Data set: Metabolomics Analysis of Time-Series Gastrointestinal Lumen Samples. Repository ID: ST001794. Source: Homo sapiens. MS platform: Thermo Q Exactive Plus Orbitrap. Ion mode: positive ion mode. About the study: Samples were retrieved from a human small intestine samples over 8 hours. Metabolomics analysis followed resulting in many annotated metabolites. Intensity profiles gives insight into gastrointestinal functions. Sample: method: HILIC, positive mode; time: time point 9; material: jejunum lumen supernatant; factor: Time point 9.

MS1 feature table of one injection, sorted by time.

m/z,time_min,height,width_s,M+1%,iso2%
746.397,5.63,4.9e5,2,39,-
795.286,5.63,3.6e5,3,38,-
436.198,5.63,2.7e5,2,-,-
403.329,5.63,2.6e5,1,-,-
515.316,5.64,2.8e5,3,13,-
457.339,5.64,2.8e5,2,-,-
540.337,5.65,2.1e6,2,37,-
522.326,5.65,2.1e6,2,26,-
504.315,5.65,1.5e6,2,37,-
603.406,5.65,1.5e6,2,33,-
63.929,5.65,4.3e5,2,-,-
295.169,5.65,3.8e5,4,-,-
250.112,5.65,2.7e5,3,-,-
164.038,5.65,1.9e5,3,-,-
66.116,5.66,6.5e5,3,-,-
648.464,5.66,5.2e5,2,40,-
580.329,5.66,4.5e5,3,30,-
68.130,5.66,4.5e5,3,-,-
74.097,5.67,1.6e6,6,-,-
169.258,5.67,1.3e6,4,-,-
526.266,5.67,1.3e6,3,34,-
60.045,5.67,1.1e6,6,-,-
214.034,5.67,6.0e5,12,-,-
495.381,5.67,5.5e5,12,-,-
84.126,5.67,4.5e5,4,-,-
463.234,5.67,1.9e5,2,-,-
199.083,5.67,7.5e5,3,-,-
201.103,5.67,7.4e5,4,19,-
481.311,5.67,3.2e5,2,-,-
470.266,5.67,1.8e5,2,-,-
181.073,5.68,3.3e5,3,-,-
79.021,5.68,2.3e5,8,-,-
448.307,5.68,2.3e5,6,33,-
326.039,5.68,1.8e5,3,-,-
88.112,5.69,1.1e6,3,-,-
160.201,5.69,2.8e5,2,-,-
246.134,5.69,1.9e5,10,-,-
418.235,5.70,2.0e6,2,19,-
312.131,5.70,1.4e6,3,12,-
384.151,5.70,4.1e5,3,-,-
